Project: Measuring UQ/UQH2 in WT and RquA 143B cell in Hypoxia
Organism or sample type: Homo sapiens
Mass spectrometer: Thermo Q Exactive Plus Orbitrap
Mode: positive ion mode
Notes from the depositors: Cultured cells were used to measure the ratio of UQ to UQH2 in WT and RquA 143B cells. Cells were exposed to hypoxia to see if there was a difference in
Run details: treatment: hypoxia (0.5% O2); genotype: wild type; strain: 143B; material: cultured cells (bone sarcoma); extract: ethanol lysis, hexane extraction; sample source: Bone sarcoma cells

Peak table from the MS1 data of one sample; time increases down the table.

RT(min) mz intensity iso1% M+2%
3.48 889.551 3.6e4 - -
3.48 848.648 6.2e4 - -
3.48 772.073 3.6e4 - -
3.48 781.575 1.5e5 - -
3.49 760.874 9.8e4 - -
3.49 776.536 8.6e4 - -
3.49 732.825 6.9e4 - -
3.49 842.726 8.6e4 - -
3.49 760.808 8.3e4 - -
3.49 777.652 5.9e4 - -
3.49 780.055 4.3e4 - -
3.49 850.663 4.3e4 - -
3.49 846.637 3.6e4 - -
3.49 860.514 4.3e4 - -
3.50 851.669 3.6e4 - -
3.50 883.608 3.8e4 - -
3.50 803.639 5.2e4 - -
3.50 717.567 6.5e4 - -
3.50 776.542 1.0e5 - -
3.51 826.647 4.4e4 - -
3.51 819.597 4.3e4 - -
3.51 793.074 4.0e4 - -
3.51 861.510 4.2e4 - -
3.51 882.613 5.8e4 - -
3.51 866.665 4.1e4 - -
3.51 886.519 3.8e4 - -
3.51 796.073 3.7e4 - -
3.51 777.560 9.1e4 - -
3.51 786.300 6.9e4 - -
3.52 786.483 8.8e4 - -
3.52 760.218 4.4e4 - -
3.52 733.452 4.3e4 - -
3.52 863.644 4.0e4 - -
3.52 707.444 3.6e4 - -
3.52 860.516 3.9e4 - -
3.52 848.675 6.7e4 - -
3.52 827.691 4.6e4 - -
3.53 761.482 8.7e4 - -
3.53 761.301 6.0e4 - -
3.53 887.561 5.2e4 - -
3.53 732.338 7.6e4 - -
3.53 828.550 4.5e4 - -
3.53 851.670 4.1e4 - -
3.54 850.664 4.2e4 - -
3.54 648.460 4.6e4 - -
3.54 860.494 5.3e4 - -
3.55 850.681 7.2e4 - -
3.55 826.645 4.1e4 - -
3.55 818.717 4.3e4 - -
3.55 844.535 6.1e4 - -
3.55 793.067 3.9e4 - -
3.55 664.447 1.4e5 21 -
3.55 647.458 8.4e4 - -
3.55 680.481 5.5e4 56 -
3.55 794.069 3.7e4 - -
3.56 848.674 5.9e4 - -
3.56 849.663 3.7e4 - -
3.56 786.899 5.7e4 - -
3.56 761.874 4.6e4 - -
3.56 738.540 3.6e4 - -
3.56 765.596 3.6e4 - -
3.56 887.549 5.4e4 - -
3.57 760.299 1.0e5 - -
3.57 850.665 5.4e4 - -
3.57 826.640 4.8e4 - -
3.57 613.519 6.3e4 - -
3.58 780.052 4.4e4 78 -
3.58 760.809 7.4e4 - -
3.58 883.611 3.7e4 - -
3.58 613.620 1.7e5 - -
3.58 732.773 4.8e4 - -
3.58 761.874 4.4e4 - -
3.58 849.666 4.5e4 - -
3.59 613.526 9.6e4 - -
3.59 884.613 4.9e4 - -
3.59 827.687 4.3e4 - -
3.59 777.656 4.0e4 - -
3.59 849.651 3.6e4 - -
3.59 835.641 8.6e4 - -
3.59 613.613 1.6e5 - -
3.60 888.544 3.6e4 - -
3.60 613.621 1.4e5 - -
3.61 848.675 6.5e4 - -
3.61 886.515 4.6e4 - -
3.61 860.514 4.3e4 - -
3.61 796.075 4.0e4 - -
3.61 732.454 1.2e5 - -
3.61 706.442 7.1e4 - -
3.61 882.608 6.6e4 - -
3.61 850.667 5.8e4 66 -
3.61 826.650 4.9e4 - -
3.61 734.455 4.1e4 - -
3.61 859.594 4.5e4 - -
3.61 664.446 6.3e4 - -
3.61 761.367 5.2e4 - -
3.61 766.048 4.0e4 - -
3.61 886.527 3.9e4 - -
3.62 613.521 8.1e4 - -
3.62 802.648 1.2e5 - -
3.62 760.360 1.0e5 - -
3.62 850.682 6.4e4 - -
3.62 861.502 4.7e4 - -
3.62 844.543 4.6e4 - -
3.63 887.558 5.6e4 - -
3.63 772.072 4.5e4 - -
3.63 679.542 4.1e4 - -
3.63 761.481 8.1e4 - -
3.63 863.644 4.2e4 - -
3.63 786.483 7.7e4 - -
3.63 786.300 6.5e4 - -
3.63 782.458 4.7e4 - -
3.63 733.453 4.2e4 - -
3.63 808.467 4.1e4 - -
3.63 849.664 3.6e4 - -
3.63 803.640 4.9e4 - -
3.64 760.874 8.4e4 - -
3.64 611.605 5.2e4 - -
3.64 870.551 4.9e4 - -
3.64 759.053 3.8e4 - -
3.64 801.056 3.8e4 - -
3.64 703.828 3.8e4 - -
3.64 724.529 3.7e4 - -
3.64 846.638 3.7e4 - -
3.64 802.065 3.6e4 - -
3.64 685.436 1.2e5 - -
3.64 647.456 9.0e4 - -
3.64 604.537 3.9e4 - -
3.65 601.524 8.5e4 - -
3.65 604.616 8.2e4 - -
3.65 634.643 4.1e4 - -
3.65 850.682 5.6e4 - -
3.65 613.530 6.6e4 - -
3.65 839.656 6.1e4 - -
3.65 777.646 5.6e4 - -
3.66 773.064 3.9e4 - -
3.66 678.546 8.1e4 - -
3.66 866.658 4.4e4 - -
3.66 904.587 5.0e4 - -
3.67 761.479 8.7e4 - -
3.67 786.482 7.3e4 - -
3.67 863.642 5.1e4 - -
3.67 630.630 8.2e4 - -
3.67 819.601 5.4e4 - -
3.67 760.360 1.1e5 - -
3.67 706.434 6.9e4 - -
3.67 664.458 4.5e4 - -
3.67 765.566 4.2e4 - -
3.67 734.455 3.6e4 - -
3.67 732.452 1.1e5 - -
3.67 777.658 5.1e4 - -
3.67 738.537 4.1e4 - -
3.68 760.469 1.7e5 - -
3.68 703.481 7.9e4 - -
3.68 786.300 6.3e4 - -
3.68 760.219 4.3e4 - -
3.68 818.718 4.3e4 - -
3.68 886.534 3.9e4 - -
3.68 782.454 4.1e4 - -
3.68 766.050 3.9e4 - -
3.68 767.053 3.6e4 - -
3.68 884.613 6.2e4 - -
3.68 827.692 4.8e4 - -
3.68 760.054 4.1e4 - -
3.68 843.724 3.7e4 - -
3.69 886.514 4.4e4 - -
3.69 733.451 3.6e4 - -
3.70 839.647 7.2e4 - -
3.70 703.321 4.4e4 - -
3.70 854.568 3.9e4 - -
3.70 829.697 3.6e4 - -
3.71 887.549 4.8e4 - -
3.71 876.556 4.7e4 - -
3.71 760.876 8.7e4 41 -
3.71 828.550 4.5e4 - -
3.71 724.538 4.9e4 - -
3.71 860.514 4.6e4 - -
3.71 751.547 4.1e4 - -
3.71 863.640 3.6e4 - -
3.71 848.650 6.4e4 65 -
3.71 761.301 5.4e4 - -
3.71 886.525 4.2e4 - -
3.71 866.670 4.0e4 - -
3.72 664.444 7.7e4 27 -
3.72 647.457 6.3e4 44 -
3.72 887.563 4.7e4 - -
3.72 664.458 6.1e4 - -
3.72 680.482 3.8e4 - -
3.72 835.639 8.7e4 - -
3.73 888.545 3.9e4 - -
3.74 694.563 3.7e4 - -
3.74 633.638 1.1e5 24 -
3.74 601.522 6.8e4 - -
3.74 760.811 5.7e4 - -
3.74 848.647 5.3e4 - -
3.74 854.560 5.1e4 - -
3.75 870.551 4.3e4 - -
3.75 664.457 4.6e4 - -
3.75 611.602 3.8e4 - -
3.76 780.055 4.0e4 - -
3.76 777.645 6.5e4 - -
